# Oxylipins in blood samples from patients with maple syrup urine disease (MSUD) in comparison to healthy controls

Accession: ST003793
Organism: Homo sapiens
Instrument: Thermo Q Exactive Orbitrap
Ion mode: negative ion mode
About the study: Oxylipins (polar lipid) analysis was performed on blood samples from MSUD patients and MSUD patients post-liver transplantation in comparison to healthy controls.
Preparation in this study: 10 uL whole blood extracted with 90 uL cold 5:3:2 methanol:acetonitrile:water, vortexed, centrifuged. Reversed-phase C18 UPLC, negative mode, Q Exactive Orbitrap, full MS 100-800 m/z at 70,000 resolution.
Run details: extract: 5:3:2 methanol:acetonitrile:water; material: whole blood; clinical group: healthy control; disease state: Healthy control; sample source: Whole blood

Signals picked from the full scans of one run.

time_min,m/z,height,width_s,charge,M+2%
0.73,419.989,1.2e5,3,-,-
0.73,126.935,1.2e5,5,-,-
0.74,171.006,5.3e5,6,-,-
0.74,308.072,5.0e5,7,-,-
0.74,172.898,4.4e5,9,-,-
0.74,157.036,4.2e5,6,-,-
0.74,349.045,4.0e5,6,-,-
0.74,151.889,3.4e5,3,-,-
0.74,477.883,3.2e5,4,-,-
0.74,119.898,2.9e5,3,-,-
0.74,212.849,2.6e5,5,-,-
0.74,403.950,2.4e5,5,-,-
0.74,210.848,2.3e5,4,-,-
0.74,155.865,2.1e5,5,-,-
0.74,493.857,2.1e5,4,-,-
0.74,527.103,2.0e5,4,-,-
0.74,385.957,1.9e5,6,-,-
0.74,288.817,1.7e5,4,-,-
0.74,138.055,1.7e5,5,-,-
0.74,172.829,1.6e5,4,-,-
0.74,271.034,1.5e5,4,-,-
0.74,212.886,1.4e5,2,-,-
0.74,214.846,1.4e5,4,-,-
0.74,357.104,1.2e5,2,-,-
0.74,115.943,1.2e5,2,-,-
0.74,348.998,4.9e5,6,-,-
0.74,453.905,4.2e5,5,-,-
0.74,475.886,3.6e5,6,-,-
0.74,228.860,3.1e5,7,-,-
0.74,449.000,2.7e5,5,-,-
0.74,246.832,2.4e5,5,-,-
0.74,209.849,2.1e5,4,-,-
0.74,326.065,1.9e5,6,-,-
0.74,115.919,1.9e5,6,-,-
0.74,255.072,1.9e5,3,-,-
0.74,145.037,1.9e5,3,-,-
0.74,208.848,1.8e5,4,-,-
0.74,175.071,1.7e5,6,-,-
0.74,143.010,1.7e5,5,-,-
0.74,172.027,1.5e5,2,-,-
0.74,360.867,1.5e5,4,-,-
0.75,153.867,3.9e5,5,-,-
0.75,213.016,2.8e5,6,-,-
0.75,464.974,2.4e5,4,-,-
0.75,148.863,2.1e5,4,-,-
0.75,236.077,2.0e5,5,-,-
0.75,166.883,1.9e5,4,-,-
0.75,226.996,1.2e5,6,-,-
0.75,203.067,1.2e5,3,-,-
0.75,268.805,1.2e5,2,-,-
0.75,553.860,1.0e5,4,-,-
0.75,247.093,5.4e5,5,-,-
0.75,116.070,5.0e5,8,-,-
0.75,305.069,4.1e5,5,-,-
0.75,427.014,3.4e5,4,-,-
0.75,455.902,3.3e5,5,-,-
0.75,232.902,2.4e5,5,-,-
0.75,422.970,2.4e5,5,-,-
0.75,203.103,1.9e5,5,-,-
0.75,245.043,1.7e5,5,-,-
0.75,165.024,1.6e5,3,-,-
0.75,659.088,1.3e5,4,-,-
0.75,167.014,1.2e5,3,-,-
0.75,172.889,1.1e5,4,-,-
0.75,118.040,9.3e4,4,-,-
0.76,163.027,3.7e5,4,-,-
0.76,343.003,3.2e5,7,-,-
0.76,121.039,2.6e5,4,-,-
0.76,154.918,2.5e5,6,-,-
0.76,742.069,2.4e5,6,-,-
0.76,437.930,2.0e5,5,-,-
0.76,463.955,2.0e5,5,-,-
0.76,300.049,1.9e5,5,-,-
0.76,369.983,1.8e5,4,-,-
0.76,482.974,1.7e5,4,-,-
0.76,376.082,1.7e5,5,-,-
0.76,321.966,1.7e5,5,-,-
0.76,499.955,1.6e5,5,-,-
0.76,650.104,1.6e5,5,-,-
0.76,139.050,1.6e5,4,-,-
0.76,677.087,1.5e5,3,-,-
0.76,319.044,1.4e5,5,-,-
0.76,116.034,1.3e5,4,-,-
0.76,222.941,1.2e5,3,-,-
0.76,258.038,1.2e5,5,-,-
0.76,148.043,1.2e5,5,-,-
0.76,434.903,1.1e5,5,-,-
0.76,337.019,1.0e5,2,-,-
0.76,159.893,1.0e5,5,-,-
0.76,350.997,9.8e4,3,-,-
0.76,537.886,9.7e4,4,-,-
0.76,167.977,9.5e4,5,-,-
0.76,411.044,4.5e5,5,-,-
0.76,275.018,4.1e5,6,-,-
0.76,459.112,2.0e5,4,-,-
0.76,164.839,1.6e5,6,-,-
0.76,112.039,1.4e5,6,-,-
0.76,483.981,1.3e5,5,-,-
0.76,429.011,1.1e5,5,-,-
0.76,557.042,9.9e4,4,-,-
